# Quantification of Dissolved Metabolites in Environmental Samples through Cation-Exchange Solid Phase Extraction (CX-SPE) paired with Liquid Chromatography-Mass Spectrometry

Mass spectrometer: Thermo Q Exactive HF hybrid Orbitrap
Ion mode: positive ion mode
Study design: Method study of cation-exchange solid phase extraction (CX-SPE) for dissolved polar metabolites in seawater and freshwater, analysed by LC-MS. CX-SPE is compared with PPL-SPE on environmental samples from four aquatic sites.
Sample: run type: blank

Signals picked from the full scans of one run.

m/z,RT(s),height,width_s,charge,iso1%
96.064,145,1.8e5,96,-,-
445.165,146,9.1e5,32,1,17
109.076,147,3.0e5,84,1,9
258.170,148,1.5e5,20,-,-
96.045,152,1.8e5,14,-,-
172.076,155,2.1e6,29,1,13
354.099,155,2.9e5,69,-,-
88.076,156,2.7e5,13,-,-
367.094,158,9.6e6,39,1,6
309.041,158,1.9e6,311,1,4
83.061,158,1.8e6,696,-,-
202.180,158,1.1e6,20,1,12
382.131,158,2.2e5,68,-,-
340.084,158,1.8e5,38,-,-
125.082,162,2.9e5,19,-,-
88.076,171,2.7e5,65,-,-
429.016,171,1.3e6,18,1,6
91.030,171,2.8e5,301,-,-
411.990,172,1.6e6,18,-,-
413.988,172,7.0e5,18,1,7
353.936,172,6.3e5,18,-,-
456.027,172,6.0e5,18,-,-
370.963,172,3.1e5,18,-,-
355.935,172,3.0e5,17,-,-
397.974,172,2.9e5,18,-,-
458.025,172,2.6e5,19,-,-
149.014,172,1.8e5,17,-,-
93.041,172,1.7e5,581,-,-
254.938,173,3.8e5,7,-,-
179.035,173,3.6e5,12,-,-
60.045,173,3.4e5,142,-,-
144.982,174,5.9e6,11,1,5
233.915,174,2.4e6,8,1,6
250.942,174,1.9e6,8,1,5
324.846,174,7.5e5,7,1,7
341.873,174,5.7e5,7,1,7
322.848,174,5.4e5,7,1,7
237.911,174,4.7e5,8,-,-
339.874,174,4.2e5,7,-,-
267.968,174,3.5e5,7,-,-
269.966,174,3.3e5,7,-,-
189.020,174,1.7e5,11,-,-
103.956,174,1.5e5,10,-,-
162.009,175,1.4e6,12,1,4
500.923,175,4.1e5,10,1,9
258.087,175,3.6e5,8,1,6
181.034,175,1.7e5,13,-,-
442.869,175,1.6e5,8,-,-
517.949,175,1.5e5,9,-,-
97.040,175,1.5e5,15,-,-
125.082,176,4.3e5,37,-,-
69.045,180,4.5e5,11,-,-
121.040,190,1.5e5,44,-,-
239.176,197,4.6e5,36,1,17
125.082,209,4.0e5,157,-,-
139.050,209,1.4e5,47,-,-
75.056,214,3.3e5,106,-,-
87.092,216,1.5e6,4,-,-
111.092,216,8.4e5,4,-,-
101.071,216,6.9e5,4,-,-
98.072,216,6.2e5,4,-,-
97.077,216,4.5e5,6,-,-
73.077,216,3.6e5,8,-,-
85.077,216,3.3e5,4,-,-
126.103,216,3.2e5,4,-,-
129.103,216,2.2e5,4,-,-
274.274,216,2.2e5,464,1,18
113.108,216,2.2e5,4,-,-
140.082,216,1.9e5,4,-,-
99.092,216,1.5e5,4,-,-
154.098,216,1.5e5,4,-,-
102.092,218,2.6e5,308,-,-
170.100,218,1.7e5,20,-,-
171.085,219,2.9e6,17,1,7
153.074,219,1.8e6,17,1,8
176.001,225,4.0e5,5,-,-
172.091,225,1.8e5,10,-,-
128.954,231,1.5e5,158,-,-
272.970,233,1.8e5,268,-,-
150.113,234,9.5e5,5,1,7
116.071,235,7.2e5,19,1,6
111.092,235,3.8e5,6,1,5
258.170,239,2.3e5,8,1,17
88.076,247,2.3e5,18,-,-
61.040,254,2.0e5,16,-,-
88.076,256,5.5e5,16,1,5
383.153,273,2.0e5,37,-,-
112.062,282,1.8e5,14,-,-
99.056,287,2.2e5,20,-,-
75.056,299,2.3e5,6,-,-
96.045,304,1.5e6,17,1,7
400.245,307,1.9e5,442,-,-
117.114,308,7.1e5,20,-,-
180.109,308,5.1e5,19,-,-
530.143,308,1.5e5,22,1,19
257.152,309,1.6e5,15,-,-
265.004,311,2.0e5,309,-,-
107.967,312,3.8e5,20,-,-
250.988,313,2.3e6,316,1,2
383.218,313,3.4e5,357,-,-
319.055,313,3.1e5,22,-,-
174.137,323,2.0e5,18,1,11
60.045,326,2.9e5,23,-,-
75.056,331,2.3e5,8,-,-
125.082,366,3.9e5,53,-,-
61.040,382,3.3e5,12,-,-
225.033,382,1.5e5,18,-,-
445.165,395,7.9e5,76,-,-
128.954,395,1.6e5,21,-,-
60.045,397,3.3e5,70,-,-
159.077,403,1.8e5,508,-,-
188.092,404,4.1e5,18,1,8
423.183,408,6.4e5,422,-,-
287.008,408,1.7e5,14,-,-
245.981,410,2.4e5,16,1,9
318.123,410,2.3e5,14,1,13
225.208,410,1.7e5,151,-,-
457.069,410,1.7e5,19,1,19
60.045,411,4.1e5,25,-,-
125.082,412,3.3e5,4,-,-
412.390,417,1.6e5,4,-,-
87.092,418,4.4e6,3,-,-
101.071,418,2.4e6,3,-,-
73.077,418,2.0e6,3,-,-
111.092,418,2.0e6,3,-,-
98.072,418,1.8e6,3,-,-
97.077,418,1.6e6,3,-,-
85.077,418,8.7e5,3,-,-
110.072,418,7.1e5,4,-,-
126.103,418,6.5e5,4,-,-
129.102,418,6.1e5,3,-,-
113.108,418,6.0e5,3,-,-
140.082,418,5.5e5,3,-,-
122.072,418,4.8e5,3,-,-
154.098,418,4.8e5,3,-,-
136.087,418,4.4e5,3,-,-
115.087,418,4.2e5,3,-,-
125.082,418,3.9e5,15,1,8
99.092,418,3.8e5,3,-,-
151.098,418,3.8e5,3,-,-
127.087,418,3.3e5,4,-,-
103.087,418,3.3e5,3,-,-
125.071,418,3.1e5,9,-,-
102.067,418,3.0e5,3,-,-
75.056,418,2.9e5,93,-,-
163.098,418,2.7e5,4,-,-
165.114,418,2.7e5,4,-,-
138.103,418,2.6e5,3,-,-
168.113,418,2.6e5,3,-,-
150.103,418,2.6e5,3,-,-
126.066,418,2.5e5,4,-,-
149.082,418,2.4e5,3,-,-
142.098,418,2.1e5,3,-,-
84.056,418,2.1e5,4,-,-
128.082,418,2.1e5,5,-,-
139.098,418,2.1e5,5,-,-
89.072,418,2.0e5,3,-,-
145.097,418,2.0e5,4,-,-
164.093,418,1.9e5,5,-,-
140.118,418,1.9e5,4,-,-
72.081,418,1.9e5,26,-,-
152.082,418,1.8e5,4,-,-
190.109,418,1.8e5,4,-,-
131.082,418,1.8e5,3,-,-
100.087,418,1.8e5,5,-,-
117.066,418,1.7e5,3,-,-
178.109,418,1.7e5,3,-,-
166.098,418,1.7e5,5,-,-
148.087,418,1.6e5,4,-,-
152.118,418,1.6e5,7,-,-
170.093,418,1.6e5,4,-,-
167.093,418,1.5e5,4,-,-
138.066,418,1.5e5,4,-,-
118.123,425,1.8e5,20,-,-
125.082,433,2.8e5,8,-,-
60.045,435,4.5e5,15,-,-
127.073,436,6.1e5,15,1,4
73.077,440,4.6e5,5,-,-
87.092,440,3.4e5,3,-,-
128.954,442,1.8e5,15,-,-
60.045,445,5.1e5,7,-,-
156.077,448,1.5e5,6,-,-
87.092,449,3.7e6,4,-,-
112.087,449,3.3e6,62,1,5
101.071,449,2.5e6,3,-,-
111.092,449,2.3e6,3,-,-
73.077,449,2.1e6,3,-,-
97.077,449,1.8e6,3,-,-
98.072,449,1.8e6,3,-,-
186.124,449,1.6e6,157,-,-
124.087,449,1.4e6,293,1,6
85.077,449,7.8e5,3,-,-
113.108,449,7.7e5,3,-,-
110.072,449,7.4e5,4,-,-
126.103,449,6.9e5,4,-,-
129.102,449,6.2e5,3,-,-
122.072,449,5.9e5,3,-,-
60.045,449,5.8e5,4,-,-
140.082,449,5.7e5,3,-,-
109.076,449,5.6e5,73,1,7
154.098,449,4.7e5,3,-,-
99.092,449,4.6e5,3,-,-
115.087,449,4.5e5,3,-,-
136.087,449,4.5e5,4,-,-
125.082,449,4.0e5,14,1,8
151.098,449,4.0e5,3,-,-
127.087,449,3.4e5,4,-,-
102.067,449,3.4e5,3,-,-
163.098,449,3.3e5,4,-,-
103.087,449,3.2e5,3,-,-
168.113,449,3.2e5,3,-,-
165.114,449,3.2e5,4,-,-
125.071,449,3.0e5,6,-,-
113.071,449,2.9e5,5,-,-
150.103,449,2.7e5,3,-,-
138.103,449,2.6e5,3,-,-
75.056,449,2.6e5,51,-,-
149.082,449,2.6e5,3,-,-
142.098,449,2.5e5,4,-,-
178.109,449,2.5e5,3,-,-
139.098,449,2.5e5,5,-,-
128.082,449,2.4e5,4,-,-
126.066,449,2.3e5,4,-,-
190.108,449,2.2e5,4,-,-
89.072,449,2.2e5,5,-,-
166.098,449,2.2e5,5,-,-
145.097,449,2.1e5,3,-,-
140.118,449,2.0e5,4,-,-
202.109,449,2.0e5,4,-,-
175.098,449,2.0e5,5,-,-
148.087,449,2.0e5,4,-,-
164.093,449,1.9e5,5,-,-
167.093,449,1.9e5,5,-,-
84.056,449,1.8e5,4,-,-
139.087,449,1.8e5,4,-,-
100.087,449,1.7e5,4,-,-
117.066,449,1.7e5,5,-,-
117.103,449,1.6e5,6,-,-
152.082,449,1.6e5,4,-,-
70.066,449,1.5e5,15,-,-
60.058,451,3.7e5,196,-,-
91.030,451,2.5e5,104,-,-
213.099,453,2.8e6,626,-,-
187.127,453,1.5e5,147,-,-
181.011,457,8.4e7,16,1,3
180.008,457,1.5e6,16,-,-
239.065,457,1.3e6,16,-,-
60.045,457,5.6e5,8,-,-
119.992,457,1.7e5,17,-,-
213.123,458,5.7e5,187,-,-
214.100,458,3.0e5,518,-,-
172.116,458,1.9e5,256,-,-
60.045,460,6.4e5,32,-,-
60.058,460,4.4e5,42,-,-
62.061,460,2.9e5,88,-,-
128.954,461,2.1e5,26,-,-
118.087,466,1.4e6,19,-,-
230.048,468,3.4e5,14,1,12
87.092,470,6.4e5,3,-,-
101.071,470,6.3e5,5,-,-
98.072,470,5.5e5,4,-,-
73.077,470,5.3e5,5,-,-
111.092,470,4.9e5,5,-,-
97.077,470,4.2e5,7,-,-
125.082,470,3.1e5,13,-,-
85.077,470,1.8e5,7,-,-
140.082,470,1.7e5,5,-,-
122.072,471,1.8e5,5,-,-
155.054,476,3.4e5,10,-,-
75.056,486,2.3e5,21,-,-
87.092,487,1.1e6,3,-,-
101.071,487,7.1e5,4,-,-
73.077,487,6.5e5,4,-,-
111.092,487,6.3e5,4,-,-
98.072,487,6.1e5,4,-,-
97.077,487,5.4e5,4,-,-
85.077,487,2.8e5,4,-,-
113.108,487,2.1e5,4,-,-
140.082,487,2.0e5,4,-,-
129.102,487,1.8e5,4,-,-
122.072,487,1.6e5,4,-,-
136.087,487,1.5e5,4,-,-
154.098,487,1.5e5,4,-,-
72.081,488,2.6e5,101,-,-
139.050,493,3.6e5,13,1,7
60.045,498,7.2e5,8,-,-
102.092,499,2.2e5,74,-,-
197.040,503,3.6e5,9,1,5
88.076,503,2.0e5,31,-,-
62.983,511,1.8e5,142,-,-
87.092,513,6.4e6,4,-,-
73.077,513,3.5e6,4,-,-
101.071,513,3.0e6,4,-,-
111.092,513,2.5e6,4,-,-
97.077,513,2.0e6,4,-,-
98.072,513,1.9e6,4,-,-
181.012,513,1.7e6,4,-,-
85.077,513,1.2e6,4,-,-
113.108,513,8.8e5,5,-,-
126.103,513,8.5e5,4,-,-
129.103,513,7.8e5,4,-,-
60.045,513,7.1e5,11,-,-
110.072,513,6.4e5,4,1,2
115.087,513,6.3e5,4,-,-
140.082,513,5.4e5,4,-,-
99.092,513,5.0e5,4,-,-
154.098,513,5.0e5,5,-,-
103.087,513,5.0e5,4,-,-
102.067,513,4.9e5,4,-,-
127.087,513,4.3e5,4,-,-
136.087,513,3.9e5,4,-,-
125.082,513,3.8e5,10,-,-
151.098,513,3.6e5,5,-,-
113.071,513,3.6e5,4,-,-
122.072,513,3.5e5,4,-,-
165.114,513,3.5e5,4,-,-
168.113,513,3.4e5,4,-,-
138.103,513,3.3e5,4,-,-
75.056,513,3.0e5,48,-,-
89.072,513,3.0e5,4,-,-
142.098,513,2.9e5,4,-,-
117.066,513,2.7e5,4,-,-
145.097,513,2.7e5,4,-,-
150.103,513,2.6e5,5,-,-
100.087,513,2.6e5,6,-,-
163.098,513,2.6e5,4,-,-
128.082,513,2.4e5,4,-,-
126.066,513,2.3e5,4,-,-
140.118,513,2.3e5,4,-,-
84.056,513,2.3e5,4,-,-
117.103,513,2.2e5,5,-,-
167.093,513,2.1e5,6,-,-
86.061,513,2.0e5,80,-,-
131.082,513,2.0e5,4,-,-
166.098,513,2.0e5,4,-,-
190.108,513,2.0e5,4,-,-
149.082,513,1.9e5,4,-,-
156.077,513,1.8e5,4,-,-
178.109,513,1.7e5,5,-,-
195.124,513,1.6e5,4,-,-
152.082,513,1.6e5,4,-,-
114.067,513,1.6e5,5,-,-
139.087,513,1.5e5,4,-,-
339.621,521,2.4e5,31,-,-
234.077,522,6.8e6,144,-,-
445.165,522,2.2e6,48,1,17
270.148,522,1.8e6,215,-,-
236.073,522,3.1e5,143,-,-
100.113,522,1.7e5,222,-,-
122.081,530,1.6e6,11,1,4
129.102,530,2.1e5,16,-,-
333.169,531,1.5e5,10,1,16
95.025,532,2.0e5,14,-,-
183.965,534,1.9e5,10,-,-
271.152,534,1.8e5,184,-,-
395.053,534,1.6e5,12,1,10
129.066,535,1.5e5,16,-,-
60.045,536,8.1e5,28,-,-
88.076,538,1.9e5,38,-,-
231.134,538,1.8e5,194,-,-
227.086,538,1.7e5,10,1,10
128.954,542,2.6e5,80,-,-
235.081,543,5.2e5,230,-,-
60.045,552,8.7e5,13,-,-
224.128,552,3.8e5,14,1,13
503.124,554,2.0e5,28,1,40
130.159,556,1.9e5,122,-,-
116.071,557,3.0e5,11,1,6
292.036,558,3.8e5,17,1,9
80.949,558,3.0e5,15,-,-
212.095,559,3.9e7,626,-,-
117.114,559,1.1e6,14,1,5
153.090,560,7.5e5,14,1,5
194.118,565,1.2e6,16,-,-
104.071,566,1.0e6,231,-,-
412.390,573,3.7e5,5,-,-
111.092,574,2.7e6,7,1,6
112.087,574,2.6e6,12,1,4
181.012,574,1.6e6,6,1,3
113.108,574,9.7e5,6,-,-
126.103,574,8.0e5,9,-,-
114.103,574,7.8e5,6,-,-
99.092,574,5.7e5,7,-,-
109.076,574,5.1e5,11,1,6
113.071,574,4.1e5,11,-,-
122.072,574,4.1e5,7,-,-
136.087,574,3.9e5,7,-,-
125.082,574,3.8e5,88,-,-
144.113,574,3.5e5,6,-,-
169.109,574,3.4e5,6,-,-
126.066,574,3.2e5,7,-,-
138.103,574,3.1e5,7,-,-
165.114,574,2.9e5,8,-,-
140.118,574,2.6e5,7,-,-
155.093,574,2.5e5,7,-,-
152.118,574,2.3e5,7,-,-
181.109,574,2.2e5,8,-,-
179.093,574,2.2e5,5,-,-
88.076,574,2.2e5,170,-,-
117.103,574,2.2e5,7,-,-
